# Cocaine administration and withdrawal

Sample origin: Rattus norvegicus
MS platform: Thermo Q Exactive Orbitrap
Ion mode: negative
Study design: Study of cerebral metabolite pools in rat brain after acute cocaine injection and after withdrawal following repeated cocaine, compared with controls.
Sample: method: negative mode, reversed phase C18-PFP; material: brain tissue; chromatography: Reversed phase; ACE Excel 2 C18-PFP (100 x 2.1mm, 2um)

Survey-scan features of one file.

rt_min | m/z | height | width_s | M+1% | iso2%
4.51 | 515.2 | 3.6e4 | 2 | 27 | 9
4.51 | 955.0 | 1.6e4 | 4 | 26 | 20
4.51 | 598.8 | 1.5e4 | 2 | 32 | -
4.51 | 943.6 | 1.0e4 | 3 | - | -
4.51 | 621.1 | 8.4e3 | 2 | 60 | -
4.51 | 704.6 | 6.4e3 | 3 | - | -
4.51 | 578.3 | 5.7e3 | 3 | - | -
4.51 | 449.3 | 5.6e3 | 4 | - | -
4.52 | 528.4 | 1.4e4 | 2 | 41 | -
4.52 | 550.3 | 7.5e3 | 3 | 52 | -
4.52 | 908.6 | 7.0e3 | 4 | 51 | -
4.52 | 263.9 | 6.8e3 | 2 | - | -
4.52 | 987.5 | 6.4e3 | 2 | - | -
4.53 | 424.3 | 2.7e4 | 2 | - | -
4.53 | 446.4 | 7.9e3 | 4 | - | -
4.53 | 440.1 | 6.9e3 | 3 | - | -
4.53 | 392.3 | 6.2e3 | 2 | - | -
4.54 | 355.2 | 3.3e4 | 2 | 31 | -
4.54 | 166.2 | 2.6e4 | 2 | - | -
4.54 | 461.3 | 8.3e3 | 3 | - | -
4.54 | 444.3 | 2.1e4 | 2 | 35 | -
4.54 | 466.3 | 6.9e3 | 2 | 48 | -
4.55 | 425.2 | 1.1e4 | 6 | - | -
4.55 | 367.3 | 7.2e3 | 4 | - | -
4.55 | 952.5 | 6.6e3 | 3 | - | -
4.55 | 607.5 | 6.1e3 | 2 | - | -
4.55 | 608.4 | 5.7e3 | 4 | - | -
4.56 | 341.2 | 2.5e4 | 2 | 21 | -
4.56 | 436.2 | 8.5e3 | 2 | - | -
4.56 | 329.3 | 5.5e3 | 4 | 30 | -
4.57 | 761.5 | 8.3e3 | 5 | 54 | -
4.58 | 211.1 | 1.8e4 | 2 | 21 | -
4.58 | 246.2 | 5.7e3 | 2 | - | -
4.58 | 215.2 | 2.2e4 | 2 | - | -
4.58 | 283.2 | 1.1e4 | 3 | - | -
4.59 | 403.3 | 2.2e4 | 2 | 32 | 16
4.59 | 307.2 | 1.1e4 | 2 | - | -
4.59 | 272.8 | 8.2e3 | 8 | - | -
4.59 | 509.1 | 5.5e3 | 2 | - | -
4.61 | 229.1 | 7.6e3 | 7 | - | -
